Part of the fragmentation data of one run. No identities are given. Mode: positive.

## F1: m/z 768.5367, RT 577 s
mz_array = [627.524, 184.070, 628.530, 766.490, 766.161, 146.979, 766.822, 341.302, 709.501, 756.532, 629.529, 707.485, 226.948, 342.298, 754.528, 330.272, 697.470, 203.178, 185.074, 361.273, 722.475, 721.457, 597.474, 121.100, 723.468, 625.503, 164.989, 97.099, 95.086, 573.472, 561.510, 267.267, 585.512, 627.419, 119.081];
intensity_array = [100, 82, 46, 45, 44, 41, 35, 34, 13, 13, 12, 12, 9, 9, 8, 8, 7, 7, 6, 6, 6, 6, 6, 6, 5, 5, 5, 5, 5, 5, 5, 5, 4, 4, 4];

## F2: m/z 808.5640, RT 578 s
mz_array = [184.070, 146.979, 808.566, 751.506, 805.539, 185.072, 622.476, 746.465, 806.547, 86.096, 627.522];
intensity_array = [100, 24, 12, 6, 6, 6, 5, 5, 5, 5, 4];

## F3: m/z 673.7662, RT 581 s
mz_array = [673.769, 312.292, 283.258, 670.610, 671.469, 284.262, 670.455, 313.294, 311.290, 285.261, 592.478, 671.617, 669.608, 370.335, 593.474, 286.273];
intensity_array = [100, 54, 43, 43, 43, 42, 31, 31, 30, 22, 15, 14, 6, 5, 5, 5];

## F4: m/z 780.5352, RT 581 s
mz_array = [146.979, 184.070, 780.534, 597.472, 721.462, 723.477, 599.486, 577.504, 575.492, 598.476, 722.464, 86.095, 724.479, 600.490, 576.497, 164.989, 578.511, 185.074];
intensity_array = [100, 85, 51, 38, 30, 25, 24, 16, 16, 16, 15, 11, 9, 8, 7, 7, 5, 4];

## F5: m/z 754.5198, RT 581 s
mz_array = [184.070, 146.979, 754.520, 751.817, 751.483, 697.464, 573.473, 695.448, 752.151, 571.458, 551.491];
intensity_array = [100, 19, 8, 8, 6, 6, 5, 5, 5, 4, 4];

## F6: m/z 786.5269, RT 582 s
mz_array = [184.070, 146.979, 783.551, 786.521, 784.557, 724.480, 600.491, 185.073, 782.546, 725.489];
intensity_array = [100, 16, 14, 13, 9, 8, 6, 6, 5, 4];

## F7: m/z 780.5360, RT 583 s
mz_array = [146.979, 184.070, 780.532, 597.471, 721.462, 723.474, 599.486, 575.492, 722.467, 577.506, 598.475, 86.094, 724.482, 600.491, 164.990, 576.496, 578.507];
intensity_array = [100, 75, 58, 35, 33, 26, 21, 17, 15, 15, 15, 10, 10, 7, 7, 7, 5];

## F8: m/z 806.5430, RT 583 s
mz_array = [184.070, 146.979, 804.533, 621.473, 806.547, 745.459, 623.482, 747.474, 622.473, 746.467, 751.509, 86.095, 627.518, 625.502, 749.486, 748.477, 599.488, 624.491, 185.073, 164.988];
intensity_array = [100, 53, 25, 19, 19, 18, 13, 11, 9, 8, 7, 7, 7, 6, 6, 5, 5, 4, 4, 4];

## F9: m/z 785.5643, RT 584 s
mz_array = [184.070, 146.979, 782.549, 723.473, 783.551, 599.487, 724.482, 577.505, 600.490, 185.073];
intensity_array = [100, 30, 27, 15, 15, 14, 8, 8, 5, 5];

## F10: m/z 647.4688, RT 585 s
mz_array = [644.417, 647.471, 644.081, 644.752, 645.086, 645.424, 335.214, 391.241];
intensity_array = [100, 98, 56, 41, 29, 13, 10, 5];

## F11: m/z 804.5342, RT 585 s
mz_array = [184.070, 146.980, 621.471, 804.535, 747.474, 623.488, 745.461, 746.465, 622.474, 749.491, 601.504, 624.494, 625.501, 86.095, 748.474, 599.491, 782.542, 780.538, 600.487, 602.505, 603.520, 800.504, 751.502, 781.533, 801.174, 605.539, 773.497, 647.481];
intensity_array = [100, 80, 39, 36, 32, 28, 28, 17, 15, 14, 13, 11, 11, 11, 10, 9, 8, 8, 7, 6, 6, 5, 5, 5, 5, 4, 4, 4];

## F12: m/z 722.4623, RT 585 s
mz_array = [722.465, 184.069, 578.511, 397.261, 720.569, 720.430];
intensity_array = [100, 38, 9, 8, 6, 5];

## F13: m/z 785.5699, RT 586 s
mz_array = [184.070, 782.549, 146.979, 783.554, 723.476, 599.486, 724.478, 577.508, 600.491, 185.074];
intensity_array = [100, 28, 27, 15, 15, 13, 9, 8, 5, 5];

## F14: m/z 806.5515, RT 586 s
mz_array = [184.070, 146.979, 806.551, 804.535, 621.471, 747.472, 745.464, 623.485, 748.480, 751.506, 622.474, 86.096, 746.463, 749.491, 625.505, 627.518, 624.490, 185.072, 603.517, 601.504, 605.538, 599.487, 164.989, 780.537, 782.544];
intensity_array = [100, 69, 36, 26, 22, 22, 19, 17, 11, 10, 10, 10, 10, 9, 9, 8, 7, 7, 6, 6, 5, 5, 4, 4, 4];

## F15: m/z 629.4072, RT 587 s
mz_array = [629.409, 283.255, 269.240, 255.229, 297.273, 626.565, 627.903, 284.264, 627.560, 627.494, 270.248, 308.897];
intensity_array = [100, 25, 21, 17, 16, 12, 8, 6, 6, 4, 4, 3];

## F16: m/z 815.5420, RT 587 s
mz_array = [815.546, 184.070, 146.979, 207.996, 813.506, 812.503, 780.536, 812.584, 629.533, 628.518, 813.594, 755.495, 627.512, 86.095, 811.594, 759.526];
intensity_array = [100, 75, 17, 12, 10, 10, 7, 6, 5, 5, 5, 4, 4, 4, 4, 4];

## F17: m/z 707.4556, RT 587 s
mz_array = [707.454, 184.071, 705.475, 185.076, 705.445, 226.951];
intensity_array = [100, 70, 9, 8, 8, 8];

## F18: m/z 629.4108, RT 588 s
mz_array = [629.409, 283.259, 269.242, 626.559, 255.228, 297.269, 270.245, 627.547, 284.262, 241.212, 256.230];
intensity_array = [100, 28, 21, 13, 11, 8, 7, 6, 6, 4, 4];

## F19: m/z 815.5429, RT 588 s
mz_array = [815.544, 184.070, 812.501, 146.979, 813.504, 185.071, 812.591, 811.568, 207.994, 628.524, 606.547, 780.534, 752.509, 753.511, 605.541, 629.533, 627.522, 755.485, 782.551, 783.542, 164.991];
intensity_array = [100, 50, 12, 11, 8, 6, 5, 5, 5, 4, 4, 4, 3, 3, 3, 3, 3, 3, 2, 2, 2];

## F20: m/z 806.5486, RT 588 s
mz_array = [184.070, 146.979, 806.549, 804.537, 747.479, 623.488, 621.476, 745.461, 749.487, 86.095, 625.499, 601.505, 748.486, 622.475, 624.492, 627.525, 751.503, 746.467, 599.494, 605.541, 602.505, 467.243, 628.520];
intensity_array = [100, 57, 33, 23, 21, 21, 16, 13, 13, 10, 10, 10, 9, 9, 8, 7, 6, 6, 5, 5, 4, 4, 4];

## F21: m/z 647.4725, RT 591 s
mz_array = [647.472, 645.455, 335.213, 644.422, 644.753, 644.075, 391.238, 313.269, 645.082, 336.213, 283.256];
intensity_array = [100, 13, 9, 9, 5, 4, 3, 3, 3, 1, 1];

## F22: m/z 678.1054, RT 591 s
mz_array = [678.101, 674.493, 311.291, 676.566, 675.493, 283.256, 675.424, 676.496, 297.268, 370.334, 674.427, 335.209, 675.916, 676.426];
intensity_array = [100, 51, 35, 30, 29, 28, 24, 19, 14, 13, 9, 7, 6, 6];

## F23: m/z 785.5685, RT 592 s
mz_array = [184.070, 146.979, 782.551, 783.552, 723.478, 599.484, 577.505, 185.073, 724.479, 600.493, 86.095];
intensity_array = [100, 29, 24, 15, 14, 11, 8, 6, 6, 5, 5];

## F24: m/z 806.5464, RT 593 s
mz_array = [146.979, 184.070, 806.549, 747.476, 623.489, 804.536, 748.479, 749.490, 601.506, 621.473, 624.493, 86.094, 625.497, 745.461, 627.520, 626.504, 751.514, 164.986, 603.524, 746.471, 622.474, 602.508, 605.535, 780.533, 599.486, 752.512, 185.077, 600.501, 721.459, 782.550];
intensity_array = [100, 100, 47, 35, 31, 17, 17, 16, 15, 15, 14, 13, 13, 11, 10, 9, 9, 9, 9, 8, 7, 6, 5, 5, 5, 5, 4, 4, 4, 4];

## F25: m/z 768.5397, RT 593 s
mz_array = [184.070, 627.520, 628.524, 341.302, 146.979, 226.944, 766.553, 597.479, 756.538, 766.157, 164.005, 195.002, 362.916, 709.497, 185.076, 765.517, 766.508, 330.270, 563.533, 625.501, 707.477, 573.477, 203.177, 723.467, 629.529, 754.523, 758.542, 342.303, 105.068];
intensity_array = [100, 54, 26, 26, 23, 20, 10, 10, 10, 9, 8, 7, 7, 7, 7, 7, 6, 6, 6, 6, 6, 5, 5, 5, 5, 5, 5, 4, 4];

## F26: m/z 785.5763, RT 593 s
mz_array = [184.070, 146.979, 782.552, 783.555, 599.488, 723.475, 724.481, 577.507, 600.494, 185.073, 86.094, 785.567];
intensity_array = [100, 27, 25, 13, 12, 12, 8, 8, 5, 5, 5, 4];

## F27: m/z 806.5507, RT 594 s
mz_array = [146.979, 184.070, 806.550, 747.479, 623.487, 601.506, 804.533, 748.484, 621.470, 745.461, 625.503, 749.498, 627.524, 624.494, 751.510, 86.095, 622.476, 602.515, 626.510, 164.990, 265.249, 782.551, 603.517, 185.073, 746.474, 721.465, 605.532, 207.996, 599.489, 780.539];
intensity_array = [100, 84, 58, 34, 30, 18, 17, 16, 16, 14, 12, 12, 11, 11, 10, 10, 8, 7, 7, 7, 6, 6, 6, 6, 6, 5, 4, 4, 4, 4];

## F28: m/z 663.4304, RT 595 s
mz_array = [311.288, 283.258, 663.430, 661.448, 489.345, 660.405];
intensity_array = [100, 96, 66, 26, 5, 4];

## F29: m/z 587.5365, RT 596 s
mz_array = [587.536, 585.385, 585.718, 585.464];
intensity_array = [100, 25, 15, 4];

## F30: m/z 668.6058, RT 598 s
mz_array = [283.258, 311.289, 668.607, 312.293, 284.261];
intensity_array = [100, 98, 51, 23, 19];

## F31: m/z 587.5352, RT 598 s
mz_array = [587.538, 585.718, 585.385, 585.446];
intensity_array = [100, 42, 38, 4];

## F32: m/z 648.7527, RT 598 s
mz_array = [648.755, 645.457, 646.464, 333.197, 283.259, 311.292, 389.221, 226.946, 631.419, 631.643, 645.370, 240.905, 335.213];
intensity_array = [100, 48, 36, 11, 8, 8, 6, 5, 5, 5, 4, 4, 4];

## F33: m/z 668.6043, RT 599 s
mz_array = [283.258, 311.289, 668.605, 312.292, 284.262];
intensity_array = [100, 98, 45, 22, 20];

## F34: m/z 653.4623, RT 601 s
mz_array = [653.462, 283.260, 311.289, 317.204, 398.357, 370.327, 284.264, 312.296, 226.950, 373.225, 650.092, 399.357, 158.962, 318.209, 634.089, 650.410, 649.758, 297.267, 634.411, 371.331, 651.449];
intensity_array = [100, 31, 23, 17, 9, 9, 5, 5, 4, 3, 3, 3, 3, 3, 2, 2, 2, 2, 2, 2, 2];

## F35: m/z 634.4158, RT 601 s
mz_array = [634.415, 226.946, 158.962, 631.652, 631.509, 90.976, 631.400, 311.288, 631.908, 632.405, 632.156, 283.260, 632.631, 227.946, 631.867, 240.919, 362.922];
intensity_array = [100, 61, 21, 12, 6, 5, 4, 4, 4, 4, 4, 4, 4, 3, 3, 3, 3];

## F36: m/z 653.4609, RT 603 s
mz_array = [653.462, 283.260, 311.292, 317.205, 398.358, 370.325, 284.262, 373.230, 312.295, 650.091, 226.947, 243.935, 371.327, 634.077, 318.207, 650.412, 399.360, 634.745, 337.269, 634.411, 651.431, 158.962];
intensity_array = [100, 34, 26, 13, 11, 8, 6, 6, 5, 3, 3, 3, 3, 3, 2, 2, 2, 2, 2, 2, 2, 2];

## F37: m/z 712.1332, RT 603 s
mz_array = [712.129, 226.949, 325.273];
intensity_array = [100, 8, 8];

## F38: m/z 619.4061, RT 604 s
mz_array = [619.408, 539.996, 558.005, 477.979, 475.987, 415.964, 455.982, 393.966, 617.425, 413.967, 540.996, 351.953, 289.932, 353.953, 602.010, 616.877];
intensity_array = [100, 87, 33, 25, 24, 20, 17, 12, 8, 7, 7, 6, 5, 5, 5, 5];

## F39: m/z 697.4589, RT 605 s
mz_array = [697.455, 620.509, 226.948, 621.512, 309.275, 311.289, 679.434, 310.276, 283.254, 342.288, 312.292, 694.626, 370.324];
intensity_array = [100, 79, 30, 26, 21, 21, 11, 9, 9, 8, 7, 7, 7];

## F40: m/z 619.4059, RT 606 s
mz_array = [619.408, 539.996, 558.006, 477.978, 475.984, 393.964, 413.965, 455.975, 415.964, 351.955, 540.996, 331.950, 411.973, 617.430, 349.959, 333.945, 395.956, 291.936, 373.958, 247.927, 353.951, 289.939, 352.930];
intensity_array = [100, 90, 46, 38, 26, 22, 16, 16, 15, 13, 11, 10, 7, 7, 6, 6, 6, 5, 5, 5, 5, 4, 4];

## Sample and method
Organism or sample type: Mus musculus
Acquired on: impact
Preparation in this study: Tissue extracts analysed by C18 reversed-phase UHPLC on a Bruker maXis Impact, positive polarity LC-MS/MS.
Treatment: Trichomonas colonization
Method: C18 RP-UHPLC positive maXis Impact
Material: cervix
MassIVE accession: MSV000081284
